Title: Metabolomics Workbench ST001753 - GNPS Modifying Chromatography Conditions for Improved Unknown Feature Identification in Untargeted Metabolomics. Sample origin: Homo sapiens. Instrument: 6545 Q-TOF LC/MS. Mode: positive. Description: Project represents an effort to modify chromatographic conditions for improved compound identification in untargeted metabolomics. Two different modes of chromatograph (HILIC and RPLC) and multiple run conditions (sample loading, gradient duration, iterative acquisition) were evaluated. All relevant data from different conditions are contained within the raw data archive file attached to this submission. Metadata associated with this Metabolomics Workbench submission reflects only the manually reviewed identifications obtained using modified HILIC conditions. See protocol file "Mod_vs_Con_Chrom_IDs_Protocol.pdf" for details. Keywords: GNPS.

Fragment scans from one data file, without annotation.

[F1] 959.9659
226.9491 83
507.1352 87
675.4971 112
677.8217 188
685.4287 76
686.8331 255
726.7864 94
747.8658 151
891.9034 211
959.9702 999

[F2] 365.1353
90.9739 121
161.1470 26
185.0387 33
196.9704 43
204.9494 128
235.1324 72
276.9185 25
284.8570 52
297.0725 26
365.1353 999

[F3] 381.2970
89.0611 147
89.0983 9
164.2118 24
183.0870 267
245.0183 136
293.0920 57
313.1545 26
335.2173 109
350.2419 102
381.2973 999

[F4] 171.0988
52.9397 178
57.0716 558
93.0708 134
93.9653 87
96.9348 211
97.9370 999
107.0846 856
107.1335 43
113.1133 85

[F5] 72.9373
42.0327 44
42.9995 133
43.0182 265
44.0500 999
45.0339 308
45.2132 32
55.9342 368
56.1185 14
57.0573 70
72.9369 741

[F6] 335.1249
64.9774 214
97.0998 208
97.1294 14
168.9424 28
189.1581 215
198.9642 173
198.9940 13
219.1642 153
303.2295 235
335.1225 999

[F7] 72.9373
41.0380 36
42.0328 34
43.0371 115
43.0547 113
44.0492 182
45.0340 240
55.9342 557
69.8486 99
70.0653 69
72.9364 999

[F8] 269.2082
55.0542 410
57.0685 547
69.0713 242
73.0381 999
97.0996 358
209.1290 366
211.0924 388
213.0922 543
237.1143 388
269.2077 875

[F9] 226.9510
45.0338 29
73.0369 20
83.0823 34
90.9768 999
137.0082 118
167.0173 199

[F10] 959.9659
211.1306 246
226.9518 375
498.8858 132
574.8441 82
657.7707 222
688.5663 87
756.7063 139
777.4022 233
805.8217 138
959.9621 999

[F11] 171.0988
53.9490 139
73.0375 450
93.9722 82
96.9365 537
97.9365 999
97.9681 55

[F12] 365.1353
64.9772 96
121.0488 90
175.0444 28
185.0416 112
203.0527 127
240.2301 33
243.0994 127
333.1920 30
334.0665 68
365.1367 999

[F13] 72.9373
41.0377 25
45.0341 494
45.0471 164
55.9349 999
58.2885 41
58.4457 13
63.6140 25
72.9368 826

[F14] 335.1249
91.0515 90
117.9580 82
123.0595 64
179.1028 115
226.8823 162
237.1410 129
241.2680 125
289.0008 94
291.1180 97
335.1248 999

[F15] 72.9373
41.0391 253
42.0346 186
43.0192 102
44.0125 82
44.0496 618
45.0343 999
46.0639 64
55.9337 464
70.0626 62
72.9371 969

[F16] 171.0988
47.0398 460
53.9490 588
57.9335 382
67.9342 313
68.9327 463
70.9415 352
84.9377 532
93.9755 859
107.0848 496
154.0854 999

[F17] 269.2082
64.9782 999
73.0381 713
73.0642 20
100.0756 275
109.1001 211
123.0766 88
147.1152 373
147.1737 13
167.8607 138
269.2073 415

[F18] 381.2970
59.0583 91
75.0537 88
121.0637 183
135.1127 42
171.0577 108
183.0684 129
241.1511 158
244.8633 67
309.1884 67
381.2975 999

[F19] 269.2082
64.9789 508
73.0408 999
83.0854 441
90.9767 451
145.0976 265
154.0849 331
181.0813 401
191.0661 73
237.0935 270
269.2064 528

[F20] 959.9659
226.9478 548
362.9324 71
418.9325 414
443.3098 65
514.8926 97
646.8514 64
703.5045 33
944.8199 52
951.7600 34
959.9736 999

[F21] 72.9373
44.0132 49
44.0502 444
44.1811 30
45.0158 197
45.0336 668
45.0629 9
55.9347 630
55.9598 8
56.0481 172
72.9377 999

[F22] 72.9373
42.0346 364
43.0547 151
44.0497 593
44.1999 28
45.0340 444
55.9347 368
56.0477 48
57.0522 58
71.0683 39
72.9375 999

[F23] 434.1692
57.0692 48
73.0455 33
87.1064 30
90.9765 39
150.0279 26
163.0592 144
237.0778 999
238.0781 119
366.2780 24
385.1097 34

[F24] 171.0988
55.0530 59
78.9504 224
93.0687 515
93.0978 22
94.9723 999
94.9933 118
95.0133 28
97.9373 168
98.0611 304

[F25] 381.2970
72.0809 419
83.0665 239
193.1191 132
217.0065 230
221.0486 217
255.1382 222
255.2092 198
303.1194 201
308.2750 79
381.2976 999

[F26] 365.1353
90.9767 109
92.9797 69
99.0912 153
243.0932 135
262.1182 63
263.0359 90
276.9232 80
291.2630 81
333.2304 71
365.1347 999

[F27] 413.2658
75.0426 92
90.9752 151
158.9629 177
227.0259 90
276.8090 171
277.8028 263
278.8307 103
301.1376 159
333.8307 87
413.2662 999

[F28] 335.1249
45.0329 999
64.9767 992
81.0688 180
205.0171 273
213.0921 368
257.1702 573
266.9546 480
277.1412 864
287.8419 97
303.1305 183

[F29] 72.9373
42.0339 160
43.0372 34
44.0502 999
45.0340 413
55.9348 372
57.0552 13
57.9145 23
72.9372 554

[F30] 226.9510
46.9866 29
57.0697 23
64.9944 47
73.0407 46
83.0855 101
90.9770 999
130.0786 49
137.0056 73
167.0158 192
210.1271 67

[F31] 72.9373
43.0182 288
43.0359 139
43.3804 31
44.0500 390
45.0351 57
45.0492 205
45.0780 32
55.9345 999
72.9369 854

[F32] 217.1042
51.9402 223
55.9337 999
72.9379 252
80.9476 540
84.9367 275
108.9981 226
125.0721 399
140.8641 304
156.8640 435
171.8537 288

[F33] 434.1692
71.0837 37
85.1004 28
130.1548 32
153.0491 39
163.0619 122
164.0583 46
200.9521 35
237.0782 999
238.0816 151
281.0462 30

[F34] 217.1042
55.9338 127
71.9282 235
84.9376 477
155.8596 164
156.8648 999
157.0790 30
158.0690 291
171.0864 265
171.8503 131
217.1019 321

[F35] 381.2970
40.9991 408
90.9775 214
195.1242 114
235.0165 215
236.8750 219
252.7823 159
292.9991 225
349.2389 327
361.1559 139
381.2947 999

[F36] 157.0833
45.0345 476
52.9475 383
61.0399 942
65.0391 306
67.9354 572
83.9288 999
84.9367 86
84.9617 506
84.9890 46
96.9367 318

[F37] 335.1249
88.9778 102
90.9744 291
114.0704 281
149.0222 81
165.0877 250
165.8663 206
166.8660 173
234.9307 73
277.0995 87
335.1234 999

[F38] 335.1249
46.0647 122
90.9765 111
91.0517 45
96.0875 49
126.9445 52
168.8798 53
226.8937 106
228.9003 106
274.9348 72
335.1225 999

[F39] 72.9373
41.0392 275
42.0352 109
43.0182 199
44.0126 142
44.0492 443
45.0343 740
55.9345 874
57.0562 91
71.0693 310
72.9367 999

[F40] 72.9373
41.0389 161
42.0337 203
44.0496 999
45.0340 311
45.2789 67
46.0643 47
55.0544 104
55.9351 945
70.0666 100
72.9378 757

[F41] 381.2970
80.9474 294
151.1430 282
151.1790 23
271.2037 495
271.2897 19
289.2026 48
338.2421 189
381.2950 999

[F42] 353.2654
45.0460 511
73.0398 858
80.9473 687
90.9768 804
91.0927 280
137.1342 537
209.0765 419
308.2626 288
321.1996 325
353.2646 999

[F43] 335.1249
64.9773 133
91.0538 474
91.1021 75
175.1440 112
225.1833 78
236.1196 206
258.9951 29
289.1364 188
305.0317 148
335.1214 999

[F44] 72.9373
41.0401 97
43.0180 217
45.0344 176
55.9346 815
56.0197 21
72.9368 999

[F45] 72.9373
41.0394 104
43.0180 152
43.0310 87
43.0545 54
44.0499 208
45.0350 218
45.0468 293
46.0645 155
55.9341 212
72.9365 999

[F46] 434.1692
57.0701 55
85.1023 20
133.0461 20
163.0609 138
197.0729 21
237.0775 999
238.0818 116
281.0527 60
335.1609 25
366.8809 26

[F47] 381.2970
64.9753 173
73.0378 267
74.0961 401
102.0900 443
233.8759 402
269.9437 130
292.8171 47
313.9067 126
381.2969 999

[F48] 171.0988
53.9467 173
79.9526 999
86.9422 261
88.9317 866
98.9614 300

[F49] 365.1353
90.9741 98
133.0633 93
203.0490 107
207.1693 88
262.2076 145
301.9013 94
322.3468 35
333.2390 86
347.2214 47
365.1364 999

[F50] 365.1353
53.0029 219
158.9625 236
185.0403 260
214.0789 148
243.0942 390
279.1306 163
307.2701 138
319.7888 216
333.2003 113
365.1364 999

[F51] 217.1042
55.9345 590
57.0696 238
80.9479 312
85.9370 299
90.9762 250
113.9754 124
140.8708 321
156.8634 232
184.9535 127
217.1046 999

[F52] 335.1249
133.0688 150
133.0951 22
258.9873 128
289.1220 56
291.1304 125
303.1301 72
303.2293 154
315.0941 28
330.6954 44
335.1226 999

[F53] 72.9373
41.0399 127
43.0172 227
44.0494 260
45.0330 412
55.9347 572
55.9677 14
57.1312 27
72.9367 999

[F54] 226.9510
57.9156 31
67.9353 39
77.0340 25
83.0818 20
90.9756 999
137.0043 48
150.8680 90
167.0178 115
199.0911 58
209.1492 23

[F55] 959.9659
200.9505 545
226.9472 362
355.0695 509
441.2911 470
552.8358 274
620.8326 322
723.7253 280
756.7975 608
879.3804 366
959.9637 999

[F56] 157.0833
44.0138 225
52.9471 999
63.0240 470
67.9352 117
68.9827 383
83.9287 587
94.9449 462
96.9386 520
100.9324 412
110.0951 365

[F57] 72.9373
41.0380 223
43.0544 84
44.0498 810
45.0157 141
45.0339 294
45.0543 114
55.0555 121
55.9348 999
56.0492 119
72.9365 705

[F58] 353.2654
72.0800 295
73.0854 326
90.9766 341
188.9193 268
203.8255 303
233.0161 320
288.9176 344
308.2561 299
309.2773 427
353.2602 999

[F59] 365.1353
64.9775 60
123.0387 46
125.9852 51
182.2106 26
243.0953 79
288.8736 52
307.2611 28
333.2438 154
333.9510 84
365.1353 999

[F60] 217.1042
72.9346 394
84.9368 750
85.9383 298
90.9772 427
101.0596 358
125.0774 752
156.8669 168
184.8623 442
185.0706 425
217.1013 999

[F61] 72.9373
41.4657 51
43.0176 158
43.0538 140
44.0500 514
44.9972 94
45.0336 297
45.0534 236
55.9345 999
56.0299 21
72.9364 814

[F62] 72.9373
41.0392 21
43.0534 36
44.0500 614
44.1441 25
45.0337 542
45.2041 22
55.9345 352
56.0509 176
57.0582 69
72.9373 999

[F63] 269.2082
45.0325 653
64.9764 667
73.0401 359
223.1979 264
226.2456 655
269.2061 999

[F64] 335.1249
58.0632 301
64.9764 250
90.9767 599
91.0499 31
95.0844 472
179.0688 156
263.2034 51
297.1536 125
297.1774 26
335.1238 999

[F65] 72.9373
43.0182 196
44.0488 644
44.1210 26
45.0336 275
45.0513 110
45.4756 31
46.0644 61
55.9345 999
57.0527 182
72.9368 912

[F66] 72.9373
42.0345 249
44.0495 999
44.2454 11
45.0336 584
45.0530 94
55.4933 48
55.9341 309
56.0488 89
58.0422 87
72.9372 481

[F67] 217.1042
55.9360 379
62.9832 172
72.9371 679
80.9476 999
84.9358 427
140.8712 234
156.8681 727
157.0016 333
201.8634 310
217.1015 968

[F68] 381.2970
46.0651 579
61.0396 118
76.9954 141
83.0093 230
90.9771 612
132.9833 317
222.0367 436
349.2753 140
353.2086 139
381.2976 999

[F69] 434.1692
43.0531 48
86.1045 48
92.0611 22
163.0593 167
164.0620 62
207.0652 27
220.9301 30
237.0784 999
238.0797 100
371.1000 48

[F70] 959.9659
226.9441 63
358.9462 236
397.2249 78
552.7368 54
800.8771 82
802.8254 69
824.9204 170
929.1819 136
941.8490 77
959.9643 999

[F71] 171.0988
43.0166 386
61.0388 999
61.0664 33
92.9663 101
93.9739 893
97.9370 235
115.0554 293
138.9880 347

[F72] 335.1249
64.9789 114
90.9770 358
91.0077 22
123.9206 23
195.0565 76
228.9126 81
229.0928 143
279.0589 134
303.1336 111
335.1230 999

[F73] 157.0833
50.9530 334
52.9476 118
70.0663 129
83.9285 433
86.0943 167
94.9439 241
96.9370 999
124.9530 86
129.0665 145
142.0774 297

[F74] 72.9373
41.0392 170
42.0327 48
42.9984 30
43.0175 72
44.0495 207
45.0340 502
45.0585 26
55.9347 807
57.0632 15
72.9373 999

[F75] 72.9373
42.0333 72
43.0178 310
43.0543 243
43.0779 17
44.0500 559
45.0336 874
45.0626 14
46.0638 40
55.9342 689
72.9371 999

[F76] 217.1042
55.9351 999
72.9365 216
80.9478 771
82.9340 300
84.9381 707
139.8676 330
156.8665 958
168.8629 906
184.8630 450
217.1034 815

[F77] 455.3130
64.9758 83
71.0858 42
315.1580 30
318.9822 23
319.7878 18
377.2752 19
393.7864 24
410.7824 17
423.8142 28
455.3116 999

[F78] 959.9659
90.9748 288
187.1476 402
217.1038 374
226.9492 795
400.8983 380
526.3843 300
688.8165 768
756.7373 342
914.2656 452
959.9641 999

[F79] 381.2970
58.9598 172
64.9780 331
83.0850 402
108.0565 199
111.0451 180
209.0729 194
244.9607 202
255.1655 403
269.1913 132
381.2970 999

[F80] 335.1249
64.9760 244
90.9764 107
111.1110 154
115.1270 27
150.1339 240
159.1183 33
165.0912 124
259.9863 42
303.1428 76
335.1274 999

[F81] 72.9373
41.0382 60
42.0331 63
43.0181 150
44.0501 323
45.0157 66
45.0328 49
45.0475 90
55.9344 318
70.0659 64
72.9369 999

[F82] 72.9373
42.9995 58
43.0175 82
44.0136 115
44.0497 380
45.0340 250
45.0540 70
45.2439 11
55.9350 524
56.3696 44
72.9375 999

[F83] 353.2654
44.0257 572
72.0805 971
73.0869 741
90.9755 999
136.0373 229
148.9520 628
184.8869 218
241.2242 854
308.2586 270
321.2040 624

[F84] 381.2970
60.0792 940
90.9762 752
123.0394 326
176.9211 838
233.1072 656
275.8258 511
314.2638 999
315.1362 494
337.1969 399
349.2390 304

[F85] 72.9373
43.0182 175
44.0495 289
44.0887 16
45.0327 191
45.0532 129
45.1612 18
46.0654 45
55.0536 46
55.9341 761
72.9367 999

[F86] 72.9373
41.0389 312
41.3436 25
42.0337 70
43.0179 118
44.0494 403
45.0346 693
45.0533 135
55.9351 900
55.9632 16
72.9374 999

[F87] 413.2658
90.9749 49
136.0454 29
189.0137 124
232.7908 42
301.1408 168
339.8053 40
352.8304 73
353.8217 207
367.8019 84
413.2650 999

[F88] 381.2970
46.0655 246
97.1028 134
142.0847 200
171.0735 150
204.0259 308
271.2252 183
276.8595 186
315.0217 366
321.0302 126
381.3002 999

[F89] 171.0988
52.9466 365
68.9338 237
79.9484 213
96.0462 454
96.0672 41
96.9254 958
96.9619 46
128.0624 999
138.9638 456

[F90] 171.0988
53.9388 299
68.0363 195
93.9748 542
94.0077 36
94.9734 999
97.9381 459
111.0884 110
142.8711 80

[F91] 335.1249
90.9761 99
93.0342 18
119.0859 80
154.9885 88
185.0772 27
195.1164 222
228.9046 277
274.0351 405
303.2332 70
335.1270 999

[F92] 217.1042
55.9351 440
58.0636 200
64.9781 288
84.9377 999
139.8609 281
140.8710 588
142.9063 67
156.8661 324
172.9162 191
184.0352 193

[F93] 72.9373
41.0380 56
42.9999 77
43.0178 129
44.0493 375
45.0155 277
45.0341 608
45.0524 86
45.1839 38
55.9341 457
72.9369 999

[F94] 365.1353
90.9793 98
91.0545 126
126.0501 140
176.9028 78
181.0860 95
249.1798 66
261.2164 142
262.2103 179
307.2646 74
365.1365 999

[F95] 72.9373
41.0398 40
42.0331 49
42.9999 147
43.0195 129
44.0497 999
45.0340 372
55.9347 420
56.6935 45
57.0569 72
72.9369 449

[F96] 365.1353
64.9770 120
185.0465 84
203.0446 49
211.8715 24
243.0972 70
247.0882 87
262.2123 149
283.1180 19
307.2746 36
365.1353 999

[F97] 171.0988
46.0662 50
69.0345 527
95.9446 140
96.9381 328
97.9375 999
127.0551 455
127.0943 29
154.0648 487
171.0952 725

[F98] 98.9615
54.9841 140
62.9624 168
70.9432 180
79.0544 31
80.9726 999
81.0124 15
96.0788 157

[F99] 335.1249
64.9760 242
100.1106 181
189.1592 210
222.0292 301
228.9781 348
260.8069 234
279.0588 210
288.9922 224
305.0282 220
335.1254 999

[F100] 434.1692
150.0269 26
163.0583 113
237.0783 999
238.0755 118
281.0445 46
311.0982 84
353.8240 27
355.0633 31
389.2564 43
401.8174 35

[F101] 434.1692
74.0957 108
163.0594 121
186.2200 43
237.0378 36
237.0784 999
238.0793 194
293.8129 33
342.2690 35
373.7832 51
385.1247 41

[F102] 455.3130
46.0654 113
74.0942 57
124.9362 33
133.0841 38
240.9234 55
316.1591 34
317.1431 52
318.7978 27
319.8013 33
455.3120 999

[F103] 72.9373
43.0009 227
43.2386 16
44.0501 156
44.0567 59
44.9969 106
45.0336 424
55.9337 697
56.0506 67
58.0425 199
72.9370 999

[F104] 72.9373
42.0335 206
43.0191 165
43.0555 89
44.0502 796
45.0149 87
45.0322 109
45.0477 51
55.9345 999
56.0486 84
72.9370 596

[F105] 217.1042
43.0178 736
55.9348 932
80.9475 872
84.9375 999
90.9756 356
147.0777 910
156.8671 711
167.8601 524
171.8527 666
187.1178 979

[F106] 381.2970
90.9811 42
109.0888 51
169.0819 193
177.0841 171
206.9475 38
257.8165 158
263.0995 268
291.1551 176
333.0475 223
381.2948 999

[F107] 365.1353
159.1137 86
179.0418 123
185.0428 79
237.1095 129
243.0962 73
243.1281 8
262.2149 49
263.0661 48
333.2407 87
365.1357 999

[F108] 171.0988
51.9402 282
53.9483 454
69.0698 999
69.0971 62
96.9369 476
109.9673 990
110.0121 51

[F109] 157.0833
51.9405 427
52.9474 306
53.9465 138
55.0534 707
58.0635 302
59.0477 119
73.0372 148
83.9286 525
96.9368 999
124.9533 821

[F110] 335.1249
90.9727 251
111.1155 541
195.0775 625
196.8827 455
257.8648 548
260.9825 488
279.0604 999
285.1017 305
303.2289 704
307.6815 292

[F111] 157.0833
52.9481 999
83.9285 995
84.9370 240
89.0596 477
89.0856 32
94.9423 67

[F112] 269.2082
56.0565 108
61.0399 216
73.0386 999
83.0869 55
88.9772 184
100.9866 513
139.1445 173
222.9913 328
226.2503 439
269.2086 250

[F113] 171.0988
53.9471 125
58.0724 491
67.0403 238
79.9493 190
93.9689 36
96.9358 261
97.9374 999
112.9260 269
139.0712 165
154.0626 104

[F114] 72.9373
41.0381 521
43.0370 323
44.0111 145
44.9962 162
45.0338 999
45.0520 331
46.0643 183
55.9342 641
57.0577 235
72.9369 598

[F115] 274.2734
51.9404 115
57.0684 95
88.0754 93
102.0894 140
124.8768 81
153.8979 67
198.8766 82
230.0449 69
256.2611 98
274.2737 999

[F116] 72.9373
41.0386 269
42.0328 72
42.9166 30
43.0173 121
44.0494 373
45.0339 622
55.9344 443
56.0631 24
56.1057 36
72.9366 999

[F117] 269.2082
61.0473 90
88.9768 393
97.9441 813
113.0389 576
195.0676 260
219.2061 460
223.0587 999
226.1237 97
237.1089 527
269.2076 918

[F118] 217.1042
55.9339 394
72.9374 444
80.9473 576
91.0520 493
108.8976 308
140.8707 859
155.9665 450
156.8644 501
184.8630 116
217.1017 999
